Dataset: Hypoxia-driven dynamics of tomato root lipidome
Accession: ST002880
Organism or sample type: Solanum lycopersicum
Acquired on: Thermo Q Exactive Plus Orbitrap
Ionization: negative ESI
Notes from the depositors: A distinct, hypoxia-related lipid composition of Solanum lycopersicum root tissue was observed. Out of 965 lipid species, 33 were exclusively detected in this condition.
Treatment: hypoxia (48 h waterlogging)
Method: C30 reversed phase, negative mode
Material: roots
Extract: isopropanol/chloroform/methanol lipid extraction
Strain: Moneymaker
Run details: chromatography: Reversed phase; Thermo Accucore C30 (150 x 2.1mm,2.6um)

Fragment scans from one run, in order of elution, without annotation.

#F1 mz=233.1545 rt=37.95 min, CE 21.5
strong (>30%): 233.1526
medium (5-30%): 112.9842 138.9990 157.8844 158.8909 159.8928 188.9424 200.9395 201.9402
weak (<5%): 83.0482 100.9241 101.9318 137.0027 144.9508 158.8830 159.0641 176.9417 187.9350 189.9427 200.8634 201.8629

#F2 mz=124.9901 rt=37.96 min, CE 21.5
strong (>30%): 96.9587 124.9902
medium (5-30%): 56.9257 103.8472

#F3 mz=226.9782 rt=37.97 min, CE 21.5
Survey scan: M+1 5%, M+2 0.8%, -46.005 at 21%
strong (>30%): 112.9842
medium (5-30%): 68.9942

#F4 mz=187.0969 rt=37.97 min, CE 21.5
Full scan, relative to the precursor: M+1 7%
strong (>30%): 125.0960 187.0969
medium (5-30%): 99.9243 142.8972 143.8979 158.8922 159.8929
weak (<5%): 59.0123 112.9836 115.9191 116.9272 126.0993 142.9429 143.0701 143.1061 169.0853

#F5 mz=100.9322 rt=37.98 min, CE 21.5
strong (>30%): 100.9323
weak (<5%): 57.0331

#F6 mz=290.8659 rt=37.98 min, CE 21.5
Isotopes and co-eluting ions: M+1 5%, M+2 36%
strong (>30%): 258.8759
medium (5-30%): 71.1049 164.8880
weak (<5%): 258.8476 258.9040 290.8658

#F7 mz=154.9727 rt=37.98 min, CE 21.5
strong (>30%): 112.9843
medium (5-30%): 58.9900 60.9856 68.9943
weak (<5%): 111.0440 154.9729

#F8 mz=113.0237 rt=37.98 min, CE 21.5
strong (>30%): 68.9943
weak (<5%): 59.0488

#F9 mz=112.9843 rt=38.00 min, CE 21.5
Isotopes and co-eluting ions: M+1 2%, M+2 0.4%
strong (>30%): 68.9943
medium (5-30%): 112.9843
weak (<5%): 70.0592

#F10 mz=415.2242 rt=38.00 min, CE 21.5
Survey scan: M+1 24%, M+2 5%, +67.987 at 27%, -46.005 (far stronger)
strong (>30%): 89.0437 112.9842 159.9722 201.7644 212.9103 213.9122 238.9313 241.9132 351.0369

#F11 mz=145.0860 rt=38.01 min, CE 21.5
strong (>30%): 83.0488 100.9322 101.0595 115.9194 145.0856
medium (5-30%): 99.0802 99.9243 116.9195 116.9274
weak (<5%): 55.9952 59.9349

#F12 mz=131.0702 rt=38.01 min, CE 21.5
strong (>30%): 85.0643 87.0438 131.0698
medium (5-30%): 52.9870 59.0123 67.9123 99.9241 108.1247 113.9251

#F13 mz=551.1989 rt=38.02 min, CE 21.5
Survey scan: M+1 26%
strong (>30%): 112.9842
medium (5-30%): 68.9943
weak (<5%): 69.7556

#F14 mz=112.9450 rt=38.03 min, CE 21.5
strong (>30%): 68.9943
weak (<5%): 59.0487

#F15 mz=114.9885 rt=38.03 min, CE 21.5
strong (>30%): 68.9942
medium (5-30%): 59.0486 71.0123 99.9244 114.9884
weak (<5%): 57.0329

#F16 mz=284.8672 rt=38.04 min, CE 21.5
strong (>30%): 252.8772
medium (5-30%): 71.0326 112.9845 158.8899
weak (<5%): 81.8822 175.9984 284.8674

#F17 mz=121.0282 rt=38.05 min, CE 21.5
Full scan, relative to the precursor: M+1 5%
strong (>30%): 121.0282
medium (5-30%): 70.3541
weak (<5%): 56.7818 70.3499 86.3995 95.1373 97.2671 111.0482

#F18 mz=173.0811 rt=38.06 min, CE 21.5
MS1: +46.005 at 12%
strong (>30%): 111.0802 173.0811
medium (5-30%): 59.0122 78.9531 112.9842 129.0910 155.8858 156.8939
weak (<5%): 76.9573 127.1113 129.0548 155.0698

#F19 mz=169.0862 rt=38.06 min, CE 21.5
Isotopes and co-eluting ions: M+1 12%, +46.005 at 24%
strong (>30%): 125.0959 169.0864
medium (5-30%): 71.0487 97.0642 125.0591
weak (<5%): 53.0837 126.0995 134.8635

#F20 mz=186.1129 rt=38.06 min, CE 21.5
strong (>30%): 125.0959 186.1128
medium (5-30%): 71.0690 142.8971 158.8921
weak (<5%): 71.0732 112.9840 142.0948 169.0859

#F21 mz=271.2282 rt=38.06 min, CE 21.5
strong (>30%): 112.9843 271.2280
weak (<5%): 68.9942 226.9782

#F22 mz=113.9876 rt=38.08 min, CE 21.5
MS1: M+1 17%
strong (>30%): 68.9943 69.9976
medium (5-30%): 59.0488 69.9151 113.9877
weak (<5%): 57.0331

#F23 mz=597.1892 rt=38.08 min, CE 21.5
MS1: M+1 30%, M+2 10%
strong (>30%): 115.9193 158.9745
medium (5-30%): 100.9323 112.9844
weak (<5%): 149.1309 184.0698 189.8884 251.7147 305.9576 309.0571 343.3023

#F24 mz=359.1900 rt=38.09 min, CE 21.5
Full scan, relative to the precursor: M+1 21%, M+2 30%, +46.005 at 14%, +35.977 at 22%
strong (>30%): 112.9843 233.1659 295.1821
medium (5-30%): 85.0086

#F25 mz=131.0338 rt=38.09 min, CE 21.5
strong (>30%): 87.0437 131.0338
medium (5-30%): 59.0124 66.0991 68.8828 85.0645 99.9244 113.9251

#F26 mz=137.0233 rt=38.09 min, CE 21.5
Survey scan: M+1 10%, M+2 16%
strong (>30%): 93.0331 137.0231
medium (5-30%): 75.0215 93.0446 108.0203

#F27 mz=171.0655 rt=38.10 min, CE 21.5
strong (>30%): 76.9562 112.9842 127.0750 171.0653
medium (5-30%): 68.9942 74.9605 102.9555 109.0646 127.1115

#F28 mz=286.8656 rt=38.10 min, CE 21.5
strong (>30%): 112.9843 254.8752
medium (5-30%): 160.8881
weak (<5%): 178.8833 255.8777

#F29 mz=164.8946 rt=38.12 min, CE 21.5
strong (>30%): 164.8955
medium (5-30%): 121.0282
weak (<5%): 111.0825 112.9835 121.0645 137.0347

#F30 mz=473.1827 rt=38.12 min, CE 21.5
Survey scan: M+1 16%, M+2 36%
strong (>30%): 112.9842
medium (5-30%): 68.9942
weak (<5%): 125.9485 163.9224 243.9555 275.2083 391.3466

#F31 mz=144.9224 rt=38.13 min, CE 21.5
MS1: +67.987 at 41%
strong (>30%): 83.0488 100.9324 101.0594 115.9194
medium (5-30%): 77.9640 99.0800 127.0392
weak (<5%): 50.9758

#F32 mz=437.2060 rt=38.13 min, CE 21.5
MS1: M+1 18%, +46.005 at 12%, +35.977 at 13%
strong (>30%): 112.9843
medium (5-30%): 68.9943

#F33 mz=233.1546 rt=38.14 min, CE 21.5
strong (>30%): 200.9394 233.1527
medium (5-30%): 112.9843 138.9987 157.8840 158.8925 159.8931 188.9421 201.9402
weak (<5%): 83.0488 116.9198 137.0031 144.9514 145.9225 158.8838 159.0650 174.8870 176.9412 200.8655 201.8642 228.1579

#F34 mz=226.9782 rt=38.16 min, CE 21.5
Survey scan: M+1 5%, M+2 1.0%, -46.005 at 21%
strong (>30%): 112.9842
medium (5-30%): 68.9943

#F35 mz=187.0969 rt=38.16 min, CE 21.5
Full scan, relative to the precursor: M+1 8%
strong (>30%): 125.0958 187.0969
medium (5-30%): 99.9244 142.8968 143.8978 158.8921 159.8928
weak (<5%): 59.0123 82.1011 97.0646 100.9322 115.9194 125.0598 126.0993 129.9347 141.1272 143.0702 143.1064 144.9232 169.0860

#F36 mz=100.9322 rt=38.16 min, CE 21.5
strong (>30%): 100.9321
weak (<5%): 57.0329 71.1026 82.0109

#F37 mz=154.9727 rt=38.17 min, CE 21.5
strong (>30%): 112.9843
medium (5-30%): 58.9899 60.9856 68.9942
weak (<5%): 101.0369

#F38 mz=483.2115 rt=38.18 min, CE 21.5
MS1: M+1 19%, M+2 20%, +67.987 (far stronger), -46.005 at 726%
strong (>30%): 70.0512 112.9842 115.9196 158.9746
medium (5-30%): 136.8611

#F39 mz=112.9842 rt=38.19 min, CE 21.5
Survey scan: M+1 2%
strong (>30%): 68.9943
medium (5-30%): 112.9843
weak (<5%): 59.0487 70.0587

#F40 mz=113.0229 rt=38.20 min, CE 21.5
strong (>30%): 68.9943
weak (<5%): 59.0487
